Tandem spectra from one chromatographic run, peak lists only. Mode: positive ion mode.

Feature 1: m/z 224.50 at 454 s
77.041 20
91.053 14
93.069 19
111.116 12
115.054 12
117.065 19
121.063 13
130.050 24
133.096 12
134.060 100
135.069 14
141.001 14
145.098 14
147.078 13
149.023 77
155.071 20
159.070 32
165.054 35
173.088 12
175.083 13
177.053 16
187.099 15
188.074 17
189.091 12
190.075 12
195.117 12
199.130 15
205.090 14
205.159 82
211.132 14
215.130 14
215.178 18
217.107 24
219.178 15
220.183 30
221.174 12

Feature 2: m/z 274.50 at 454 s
57.069 4
84.044 12
89.057 2
91.054 8
117.071 2
121.026 3
129.064 6
130.048 49
131.052 3
133.086 2
136.074 8
147.074 8
149.022 100
150.025 8
161.095 3
181.080 2
205.086 6
239.146 3
247.102 2
248.093 4
252.151 4
258.103 3
261.133 2
265.115 12
266.133 6
267.178 3
270.067 2

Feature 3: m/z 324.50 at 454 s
95.082 19
133.087 20
156.068 14
162.101 15
177.110 14
188.071 15
199.171 18
239.153 14
253.053 13
255.985 19
265.122 20
282.168 18
283.171 13
287.131 14
288.107 14
291.064 20
301.133 61
303.076 100
303.129 16
305.075 22
305.152 20
306.119 25
307.150 17
307.243 20
309.088 30
314.163 15
315.135 16
315.199 14
316.142 22
316.221 13
317.117 36
318.165 13
319.128 14
319.195 14
321.122 31
322.214 22

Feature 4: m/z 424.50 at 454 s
87.045 4
89.060 31
103.040 6
131.071 4
133.087 60
134.091 7
147.067 2
175.098 4
177.114 33
178.118 4
201.045 4
221.140 11
227.051 3
265.167 6
283.177 3
309.194 5
327.206 9
353.191 3
371.230 10
372.235 2
384.082 6
385.211 5
397.245 3
399.189 5
402.236 4
406.065 3
407.194 3
409.188 14
410.192 2
411.217 9
415.256 100
416.260 52
417.262 12
418.261 4
419.762 3
421.167 5

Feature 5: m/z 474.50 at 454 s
133.085 2
341.021 3
445.126 3
451.210 4
453.211 100
454.214 65
455.237 34
456.242 9
467.189 8
469.207 3
472.278 9

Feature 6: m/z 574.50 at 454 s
126.012 8
139.031 10
156.019 13
167.025 34
211.024 9
241.034 14
277.025 16
324.057 46
325.058 14
352.056 11
354.063 8
368.050 10
374.037 11
390.005 13
396.043 100
397.048 22
398.036 15
471.294 9
550.308 8
553.230 14
555.052 95
555.226 11
556.057 26
556.339 18
557.046 18
557.249 17
558.048 8
559.245 8
559.788 8
561.309 13
562.298 19
566.301 9
568.288 8
571.234 11
572.341 12

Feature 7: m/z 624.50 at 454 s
133.086 14
221.087 17
281.058 11
355.073 63
356.071 20
586.362 13
593.355 11
601.280 22
602.356 13
604.317 16
605.341 46
606.346 26
608.336 26
609.372 15
609.859 12
610.176 81
610.343 25
611.183 56
611.293 11
612.189 45
612.317 100
613.183 14
613.248 17
613.313 27
614.195 13
614.317 14
615.249 14
616.371 13
617.352 12
619.321 19
620.333 25
622.359 50

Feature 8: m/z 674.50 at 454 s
341.025 19
429.089 13
459.282 14
497.239 17
649.361 21
652.335 86
652.941 16
653.373 46
654.359 38
656.359 27
657.272 100
658.295 56
659.296 31
660.298 21
664.385 16
666.334 46
667.237 14
667.338 28
667.419 13
668.359 39
668.416 13
669.267 15
670.378 20
671.302 17
672.339 30

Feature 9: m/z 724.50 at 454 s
517.285 24
685.434 68
701.310 37
703.294 40
704.324 29
706.394 31
707.422 100
708.425 66
709.423 46
710.347 98
710.448 25
711.422 29
712.355 45
713.412 26
714.423 28
715.303 30
715.392 66
715.645 85
715.890 85
716.149 31
716.408 33
716.913 25
717.297 35
718.310 29
718.964 29
719.296 31
721.383 54
722.382 40

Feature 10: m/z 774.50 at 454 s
289.928 12
727.441 15
728.437 15
739.439 9
741.451 17
743.434 13
750.446 12
751.363 12
751.425 17
752.465 12
752.912 9
753.401 37
754.400 26
755.402 31
756.406 13
756.950 10
757.309 10
757.442 11
758.211 18
758.434 14
759.225 22
760.784 10
761.304 11
763.241 18
763.435 21
764.338 12
765.404 100
766.407 51
767.425 83
768.352 14
768.426 44
769.422 29
770.413 20

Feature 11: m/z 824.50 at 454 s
289.936 47
565.495 39
593.021 50
710.364 38
794.494 40
802.258 41
803.370 52
805.456 61
806.386 41
806.478 76
807.451 44
808.429 47
809.357 47
810.445 82
811.319 47
811.500 41
812.406 38
812.773 47
813.459 59
816.426 70
816.946 47
817.197 41
819.325 41
820.362 65
820.479 50
821.354 92
821.516 100

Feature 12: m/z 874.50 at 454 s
204.091 14
274.096 22
292.104 14
763.407 19
763.919 18
838.512 52
839.514 20
850.464 17
851.383 16
851.450 15
852.517 16
852.819 13
854.470 11
854.522 22
855.495 10
860.490 100
861.488 68
862.476 21
864.483 23
865.466 12
866.484 12
867.412 18
868.510 13

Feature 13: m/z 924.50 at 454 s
860.496 36
864.512 36
900.465 47
901.303 47
901.952 47
902.350 47
903.000 42
903.518 37
904.464 58
904.944 45
905.192 100
905.424 74
905.582 45
905.688 40
906.490 42
906.565 39
907.284 42
907.450 63
908.267 58
908.501 74
909.487 84
910.944 79
911.331 32
911.507 32
912.385 32
912.507 45
913.503 42
913.665 37
916.310 37
916.793 42
916.955 32
918.187 32
919.740 42
920.176 77
921.455 48
922.492 40

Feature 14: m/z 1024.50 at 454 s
953.851 20
954.196 23
991.762 21
995.505 31
998.447 21
1000.815 40
1001.527 19
1001.559 18
1002.124 21
1003.538 91
1005.538 100
1005.838 31
1006.332 21
1006.539 57
1006.786 32
1007.169 26
1007.569 39
1008.594 36
1010.491 23
1011.108 18
1011.787 31
1012.033 18
1012.968 20
1013.618 23
1013.894 26
1014.494 40
1014.533 18
1016.576 20
1017.472 18
1018.500 18
1018.540 21
1020.547 25
1021.547 52
1022.519 21
1022.961 20
1024.490 34

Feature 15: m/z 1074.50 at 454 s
289.928 85
1050.471 54
1051.451 46
1051.813 77
1052.524 54
1052.678 54
1052.865 61
1054.139 42
1055.301 69
1056.454 100
1056.574 50
1057.476 77
1057.591 46
1058.107 61
1058.610 46
1059.503 46
1059.590 97
1059.792 58
1060.659 62
1060.751 62
1061.498 46
1062.202 69
1063.533 69
1064.003 54
1065.140 70
1065.491 77
1065.662 46
1066.773 39
1068.628 58
1069.007 70
1069.826 62
1070.646 39
1071.474 39
1072.582 62

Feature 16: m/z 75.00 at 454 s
50.016 3
51.023 5
53.001 14
53.037 4
55.054 5
59.050 100
60.046 4
60.079 7
61.030 8
61.041 11
67.991 2
68.054 2
69.044 23
70.065 4
73.066 4

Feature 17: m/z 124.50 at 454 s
50.016 7
51.023 15
55.055 7
56.050 4
58.066 90
59.049 21
59.072 23
61.035 6
65.038 26
67.055 9
69.070 4
70.065 12
72.082 11
73.066 17
77.039 39
78.042 6
79.055 13
80.049 5
84.044 7
91.055 7
92.054 4
94.062 5
95.068 11
105.036 6
106.067 13
107.073 5
108.079 5
109.011 6
109.070 7
115.076 4
117.063 9
118.088 100
119.089 12
120.082 6
121.029 7
122.097 6

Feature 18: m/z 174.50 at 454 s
53.040 8
55.055 11
59.050 11
67.055 7
69.070 12
77.039 40
79.055 8
84.960 12
91.054 10
93.064 8
105.034 100
106.038 9
107.049 8
117.062 10
118.086 10
120.083 12
121.087 8
123.044 9
129.070 11
130.063 7
133.064 12
133.100 11
135.046 26
135.117 8
138.068 12
141.066 10
149.025 33
155.087 7
156.104 12
158.096 11
159.094 7
160.076 10
162.114 35
163.039 18
163.116 8
168.070 7

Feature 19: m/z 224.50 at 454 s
69.069 13
77.038 11
79.052 10
86.097 10
87.042 11
91.053 23
93.069 18
111.116 12
115.052 11
118.060 11
129.069 15
130.051 25
133.101 14
134.059 100
135.064 15
145.100 11
146.060 16
149.022 80
155.072 15
159.066 24
161.095 13
165.052 14
169.085 10
173.086 14
177.049 17
181.098 12
188.068 26
193.083 10
197.124 10
205.156 64
209.153 10
212.123 13
215.125 17
217.106 12
219.170 14
220.180 42

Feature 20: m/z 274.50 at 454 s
57.069 3
84.044 9
85.028 3
91.053 8
121.027 4
129.067 6
130.047 43
131.054 3
133.086 2
135.081 2
136.073 6
137.085 2
147.073 6
149.023 100
150.026 12
151.037 3
161.095 2
205.086 8
223.102 2
235.214 2
237.125 3
242.086 2
248.093 4
264.137 2
265.117 16
266.133 5

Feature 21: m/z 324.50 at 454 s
59.058 14
111.115 27
112.895 23
130.051 15
133.085 39
160.071 17
162.087 16
174.994 30
183.089 16
197.926 17
199.169 23
204.110 14
219.140 20
245.226 14
255.116 16
259.209 25
261.122 16
265.124 26
288.109 48
293.116 21
301.142 55
303.074 100
303.140 23
304.075 36
305.156 25
307.121 21
310.110 25
311.169 22
313.178 20
313.209 14
314.130 24
315.175 18
316.206 20
317.119 42
321.127 18
322.221 28

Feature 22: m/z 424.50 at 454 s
87.045 6
89.060 29
103.040 10
126.012 3
131.071 5
133.087 57
134.089 5
147.065 4
167.027 3
175.098 4
177.113 29
178.116 4
191.092 3
201.045 3
221.141 8
235.118 3
265.166 6
283.178 3
309.196 4
327.202 7
353.202 3
371.228 8
383.227 3
384.082 6
385.208 5
399.188 4
402.235 3
406.063 3
409.187 11
411.226 7
412.230 3
415.256 100
416.260 40
417.259 10
418.263 3
421.172 4

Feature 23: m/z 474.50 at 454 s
133.085 2
341.019 3
445.122 2
451.215 10
452.212 2
453.208 100
454.213 50
455.232 37
456.242 12
460.304 2
467.191 30
468.195 7
469.196 6
472.276 12

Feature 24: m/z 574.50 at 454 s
139.035 12
156.024 16
167.029 41
211.032 13
241.041 18
244.069 10
277.032 28
324.059 62
325.061 12
352.056 12
368.054 16
374.040 17
390.009 10
396.045 100
397.050 18
398.040 14
545.275 10
551.213 10
552.226 12
552.320 12
553.238 17
555.058 94
555.240 12
556.054 36
556.350 27
557.056 19
557.261 29
560.272 10
562.302 9
567.231 12
568.292 18
569.262 18
569.795 9
571.249 12
572.236 10

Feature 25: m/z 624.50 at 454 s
133.086 19
221.084 22
281.053 16
355.073 65
356.076 23
357.073 17
455.987 24
574.362 17
586.367 23
594.342 16
601.304 18
602.353 20
603.339 18
605.346 75
606.327 39
607.373 20
608.319 34
609.311 17
610.185 88
610.326 25
611.191 50
611.326 21
612.194 55
612.323 100
613.218 46
613.318 57
614.194 17
614.296 17
614.350 26
615.270 31
616.373 24
619.324 42
620.331 33
622.297 16
622.363 70

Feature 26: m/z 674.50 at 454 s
429.094 23
459.288 25
587.305 17
633.330 30
651.348 32
652.347 85
652.960 19
653.373 53
654.341 56
655.327 28
656.348 28
657.284 100
658.291 32
658.375 17
659.289 48
661.378 19
662.353 24
663.949 19
666.329 43
666.390 29
667.349 27
667.419 22
668.371 56
669.376 20
670.382 40
671.287 57
672.328 18
672.375 17

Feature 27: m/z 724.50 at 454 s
289.924 20
300.189 15
685.429 16
697.442 23
701.292 19
703.295 19
705.390 22
707.414 100
708.411 44
709.356 16
709.424 31
710.340 31
710.414 18
711.391 34
712.373 17
715.388 50
715.643 55
715.894 50
716.142 40
716.388 38
717.302 49
721.140 21
721.380 30
722.396 24

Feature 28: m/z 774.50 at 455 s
289.925 10
577.040 11
709.435 8
727.422 15
728.425 12
743.432 9
749.908 8
750.420 15
751.409 32
751.632 8
753.401 45
754.410 35
754.918 10
755.397 9
756.362 9
757.456 8
758.218 13
759.230 18
759.349 16
760.216 9
761.334 12
762.409 10
762.913 9
763.445 19
764.359 9
765.406 100
766.410 39
767.427 70
768.424 54
768.679 9
769.138 9
769.421 19
771.264 9

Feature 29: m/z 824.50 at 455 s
289.929 70
549.480 50
551.518 26
577.042 41
754.496 29
800.935 27
803.437 100
803.950 37
804.981 27
806.456 31
807.308 26
808.461 39
808.499 51
809.033 27
809.492 55
810.411 43
810.507 35
812.381 26
812.447 59
813.429 47
814.408 35
815.434 31
816.476 31
817.179 42
817.424 49
818.416 57
819.319 26
819.366 45
820.351 67
820.513 38
821.323 28
821.470 43

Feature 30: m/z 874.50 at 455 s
274.095 15
289.933 9
836.504 12
838.516 45
839.522 22
851.363 16
852.491 15
854.516 23
855.504 24
860.494 100
861.484 43
862.496 14
862.555 10
863.467 15
864.509 9
865.432 11
867.405 9

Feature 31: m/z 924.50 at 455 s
289.937 60
900.821 47
900.978 49
901.308 38
901.788 33
902.809 55
903.932 38
904.182 61
904.974 77
905.205 44
905.460 72
905.570 49
906.467 39
906.532 33
906.815 61
906.959 39
907.278 92
907.470 75
907.824 55
907.934 39
908.164 39
908.521 55
908.675 42
908.879 39
909.473 91
910.436 39
912.228 39
912.465 36
913.283 44
914.435 61
915.433 39
918.792 42
919.823 50
920.136 39
921.512 39
922.511 100

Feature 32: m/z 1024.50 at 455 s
289.928 26
1000.102 24
1000.455 25
1000.538 22
1000.724 33
1001.447 24
1002.509 45
1002.953 33
1003.114 41
1003.547 89
1004.206 37
1004.547 41
1005.541 89
1006.544 100
1007.251 24
1007.478 23
1007.546 26
1007.826 30
1008.544 30
1012.118 19
1012.512 33
1012.799 21
1013.609 47
1014.423 19
1016.645 30
1017.028 25
1017.583 40
1018.120 37
1018.397 21
1019.519 19
1019.612 22
1020.141 23
1020.835 22
1021.374 33
1021.503 22
1022.511 41

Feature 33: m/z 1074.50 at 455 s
289.927 46
341.030 32
972.564 36
988.191 36
1044.498 31
1051.296 47
1051.825 50
1052.169 56
1052.819 37
1053.867 37
1054.174 37
1054.961 43
1055.554 31
1056.557 78
1058.576 31
1059.178 37
1060.659 43
1061.946 50
1062.609 44
1063.550 100
1063.825 62
1064.284 88
1064.456 44
1064.946 28
1065.839 50
1067.171 47
1067.476 56
1068.453 50
1070.468 51
1070.647 69
1071.144 44
1071.625 50
1071.833 28
1072.596 44

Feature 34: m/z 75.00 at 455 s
53.001 10
53.037 6
55.054 4
56.046 5
58.032 9
58.064 3
58.867 6
59.048 100
60.044 3
61.034 15
69.043 19
70.048 2
70.061 3
72.083 3
73.064 6

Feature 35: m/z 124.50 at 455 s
51.023 7
53.040 3
55.055 4
56.050 3
58.066 63
59.049 24
59.073 18
65.040 14
70.065 11
72.083 8
73.065 22
77.039 23
78.044 5
79.054 11
80.052 4
83.053 4
84.045 5
89.059 4
90.051 3
91.054 9
93.064 4
94.059 3
100.077 3
105.037 7
106.066 10
107.071 4
108.081 8
114.067 4
114.093 8
115.053 4
117.069 4
118.087 100
119.090 7
120.084 5
121.031 10
121.102 3

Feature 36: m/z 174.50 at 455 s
73.064 18
77.038 37
78.039 8
91.052 12
93.069 8
103.048 13
105.034 100
111.120 10
115.053 11
116.064 11
120.080 18
123.113 8
131.083 9
133.064 9
134.058 10
135.044 26
135.097 14
138.066 11
141.959 9
143.074 11
146.069 8
149.022 45
149.118 12
151.118 12
152.066 16
153.128 9
156.041 9
157.092 13
158.098 15
159.083 10
160.077 9
161.099 11
162.112 47
163.038 26
170.103 15
171.104 8

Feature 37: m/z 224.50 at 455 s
77.037 11
83.050 8
84.044 8
85.028 8
91.052 17
93.069 8
111.116 11
129.065 17
130.048 11
134.059 100
135.063 19
135.118 10
145.098 11
146.061 10
147.076 9
148.081 9
149.022 60
151.090 12
157.083 8
159.063 14
160.074 8
161.095 10
165.056 18
169.090 9
177.056 16
177.128 16
188.070 20
189.080 10
203.143 13
205.159 56
211.121 15
216.163 8
217.110 10
219.175 12
220.180 22
222.114 19

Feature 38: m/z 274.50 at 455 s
57.069 2
84.043 5
91.053 5
121.029 3
129.069 4
130.050 28
131.053 3
136.076 5
147.074 5
149.023 100
150.026 13
201.047 3
205.085 6
218.082 3
221.118 2
248.097 2
263.133 3
265.121 9
266.141 2

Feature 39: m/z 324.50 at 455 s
98.987 21
112.898 29
119.087 22
121.031 20
121.102 20
129.067 21
133.089 49
144.044 37
145.079 22
147.045 36
149.026 28
150.089 22
171.053 27
177.111 28
197.927 40
211.088 20
215.033 23
217.044 30
225.045 27
226.110 21
231.061 24
255.145 22
273.123 30
283.180 25
288.115 41
298.173 24
301.138 20
302.142 24
303.076 100
303.160 58
306.134 30
314.136 53
315.121 24
317.117 28
319.166 41
321.136 25

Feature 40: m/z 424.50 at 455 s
87.045 5
89.060 30
103.040 11
131.071 5
133.087 60
134.090 5
147.066 5
175.098 5
177.114 29
178.117 3
191.093 4
201.046 4
221.141 11
227.050 4
235.120 5
251.153 3
265.166 7
283.180 3
309.194 4
323.172 4
327.205 6
371.231 8
383.231 4
384.077 9
385.210 6
399.190 4
402.233 4
406.064 4
409.187 11
411.223 8
415.256 100
416.261 41
417.261 11
418.261 5
419.762 5
421.172 4

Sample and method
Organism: Homo sapiens
Acquired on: TripleTOF 5600+
Study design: Serum metabolomics of patients with non-alcoholic steatohepatitis (NASH) and patients with hepatocellular carcinoma arising on a NASH background (NASH-HCC). The study looks for metabolites and pathways that separate the two groups.
Sample: material: serum; method: SWATH positive mode; clinical group: NASH with hepatocellular carcinoma
Data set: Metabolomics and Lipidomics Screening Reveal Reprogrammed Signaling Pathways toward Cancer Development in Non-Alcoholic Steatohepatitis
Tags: NASH, HCC, Cancer, Metabolomics
MassIVE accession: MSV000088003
